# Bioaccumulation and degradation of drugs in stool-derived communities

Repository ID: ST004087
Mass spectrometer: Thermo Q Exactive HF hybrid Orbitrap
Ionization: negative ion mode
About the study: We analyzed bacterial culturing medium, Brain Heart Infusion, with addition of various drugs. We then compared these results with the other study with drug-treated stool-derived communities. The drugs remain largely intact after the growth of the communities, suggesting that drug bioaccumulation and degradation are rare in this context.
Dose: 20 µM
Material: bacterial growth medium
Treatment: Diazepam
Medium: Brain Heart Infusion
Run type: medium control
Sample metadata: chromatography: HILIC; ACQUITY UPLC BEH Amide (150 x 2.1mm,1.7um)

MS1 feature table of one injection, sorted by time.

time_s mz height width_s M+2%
81 283.978 8.4e5 5 -
81 219.077 7.5e5 8 -
81 177.040 6.0e5 14 -
81 329.014 4.4e5 6 -
81 331.655 2.1e5 6 -
81 341.054 1.6e5 5 -
81 287.013 1.5e5 7 -
81 285.708 1.5e5 9 -
81 377.603 1.4e5 5 -
81 301.769 1.4e5 9 -
81 287.705 1.3e5 9 -
81 171.041 7.3e5 5 -
81 394.098 5.8e5 7 -
81 250.057 5.0e5 8 -
81 199.108 4.6e5 8 -
81 225.067 3.3e5 7 -
81 505.167 2.1e5 5 -
81 273.109 2.0e5 16 -
81 196.061 1.9e5 6 -
81 507.165 1.7e5 7 -
81 341.015 1.6e5 5 -
81 215.067 1.6e5 8 -
81 373.607 1.6e5 4 -
82 113.035 4.9e5 3 -
82 114.019 4.2e5 8 -
82 197.093 3.6e5 13 -
82 297.028 2.7e5 6 -
82 289.012 2.0e5 7 -
82 71.013 1.9e5 5 -
82 212.976 1.5e5 4 -
82 243.099 1.1e6 9 -
82 100.933 8.6e5 12 -
82 241.002 5.0e5 4 -
82 285.065 2.8e5 11 -
82 240.028 2.7e5 10 -
82 406.162 2.1e5 6 -
82 283.996 1.5e5 6 -
82 281.998 1.5e5 7 -
82 214.974 1.4e5 4 -
83 239.004 4.5e5 4 -
83 356.146 3.5e5 5 -
83 305.014 2.9e5 3 -
83 292.013 1.6e5 4 -
83 421.173 1.6e5 5 -
83 337.004 1.5e5 4 -
83 339.002 1.5e5 4 -
83 293.136 5.1e5 6 -
83 477.199 4.4e5 10 -
83 387.189 3.2e5 6 -
83 307.012 2.8e5 3 -
83 430.147 2.2e5 5 -
83 409.173 1.3e5 3 -
83 453.200 6.9e5 5 -
83 475.184 6.0e5 4 -
83 259.102 3.8e5 7 -
83 487.184 3.6e5 5 -
83 383.146 2.2e5 7 -
83 395.146 1.7e5 6 -
84 385.173 3.6e5 4 -
84 202.018 3.2e5 9 -
84 432.163 2.4e5 8 -
84 511.183 2.1e5 6 -
84 96.008 1.8e5 9 -
84 87.008 1.1e6 3 -
84 451.184 1.1e6 5 -
84 338.109 2.6e5 6 -
84 226.085 2.3e5 5 -
85 181.098 2.9e5 6 -
85 262.039 2.8e5 8 -
85 273.070 2.0e5 8 -
85 264.074 1.7e5 9 -
85 116.920 1.5e5 27 -
85 425.241 9.6e5 11 -
85 156.101 4.7e5 5 -
85 167.001 3.4e5 8 -
85 436.184 3.3e5 5 -
85 359.146 3.2e5 5 -
85 489.200 3.2e5 6 -
85 316.151 3.0e5 6 -
85 325.013 3.0e5 7 -
85 165.066 2.5e5 5 -
85 391.136 1.6e5 7 -
85 287.994 1.6e5 14 -
85 314.115 1.2e6 6 -
85 293.076 2.0e5 7 -
85 306.120 2.0e5 9 -
85 303.083 1.9e5 8 -
85 418.162 1.4e5 5 -
86 382.162 6.5e5 5 -
86 361.125 1.7e5 7 -
86 158.050 1.6e5 15 -
86 344.146 1.4e5 8 -
86 411.225 6.9e5 8 -
86 182.996 5.5e5 11 -
86 113.035 5.5e5 7 -
86 222.974 4.7e5 14 -
86 232.975 2.6e5 12 -
86 246.065 2.2e5 7 -
86 213.088 2.0e5 9 -
86 189.096 2.0e5 8 -
86 259.094 1.9e5 8 -
86 336.130 1.9e5 8 -
86 270.059 1.4e5 5 -
87 263.071 1.2e6 16 -
87 144.923 6.1e5 32 -
87 367.162 3.9e5 5 -
87 388.188 3.3e5 6 -
87 270.099 2.9e5 5 -
87 290.125 2.8e5 7 -
87 332.021 2.4e5 10 -
87 257.078 2.2e5 8 -
87 384.178 2.0e5 7 -
87 198.077 1.9e5 14 -
87 438.200 1.8e5 6 -
87 275.095 1.6e5 8 -
87 151.051 1.5e5 7 -
87 201.088 5.1e5 10 -
87 313.141 4.2e5 5 -
87 267.109 4.1e5 11 -
87 247.044 3.5e5 13 -
87 142.050 3.0e5 15 -
87 215.973 2.2e5 14 -
87 408.145 2.0e5 3 -
87 182.057 1.8e5 6 -
87 157.061 1.8e5 8 -
87 248.078 1.8e5 8 -
88 71.013 2.2e5 10 -
88 301.997 1.8e5 6 -
88 410.160 1.8e5 6 -
88 126.066 1.6e5 7 -
88 99.044 1.4e5 9 -
88 156.031 5.0e5 2 -
88 61.987 4.9e5 5 -
88 274.130 1.6e5 10 -
89 125.046 9.7e5 7 -
89 159.046 5.1e5 14 -
89 339.123 2.1e5 5 -
89 218.026 1.9e5 8 -
89 216.087 1.5e6 5 -
89 246.088 5.0e5 7 -
89 216.051 2.8e5 8 -
89 203.082 2.3e5 7 -
89 256.838 1.8e5 17 -
89 156.059 1.8e5 3 -
89 204.993 1.4e5 9 -
90 133.045 3.9e5 6 -
90 369.130 3.2e5 4 -
90 235.926 1.8e5 24 -
90 248.033 5.3e5 5 -
90 326.049 5.1e5 5 -
90 128.959 1.3e5 24 -
90 68.995 1.3e6 27 -
90 133.079 1.1e6 9 -
90 346.115 5.1e5 5 -
90 316.107 4.8e5 8 -
90 258.062 4.3e5 5 -
90 176.082 2.8e5 9 -
90 333.083 2.2e5 8 -
90 226.995 1.7e5 27 -
90 217.091 1.6e5 6 -
90 250.030 1.6e5 5 -
91 152.035 2.6e5 5 -
91 454.183 6.1e5 5 -
91 300.073 1.7e5 5 -
91 296.042 1.7e5 6 -
92 196.072 6.0e5 7 -
92 310.120 4.1e5 8 -
92 252.948 2.5e5 29 -
92 398.193 2.4e5 6 -
92 291.200 1.9e5 7 -
92 179.034 1.6e5 14 -
92 130.087 1.4e6 2 -
92 248.023 4.3e5 8 -
92 183.041 1.8e5 11 -
92 362.092 1.7e5 5 -
92 245.045 1.7e5 9 -
92 209.066 1.7e5 16 -
92 305.216 1.5e5 11 -
93 277.184 2.5e5 8 -
93 133.021 5.8e5 3 -
93 376.181 3.1e5 8 -
93 424.176 7.6e5 6 -
93 270.066 3.1e5 6 -
93 232.939 1.9e5 9 -
93 342.027 1.4e5 6 -
94 189.033 9.8e5 6 -
94 214.108 3.8e5 7 -
94 241.191 3.5e5 2 -
94 184.043 2.8e5 6 -
94 264.088 1.9e5 6 -
94 155.046 1.9e5 5 -
94 229.037 1.6e5 6 -
94 61.987 6.3e5 2 -
94 133.079 5.5e5 7 -
94 128.071 4.5e5 7 -
94 224.104 2.7e5 6 -
95 172.061 1.1e6 14 -
95 430.219 1.9e5 5 -
95 321.109 4.0e5 5 -
95 302.092 2.6e5 4 -
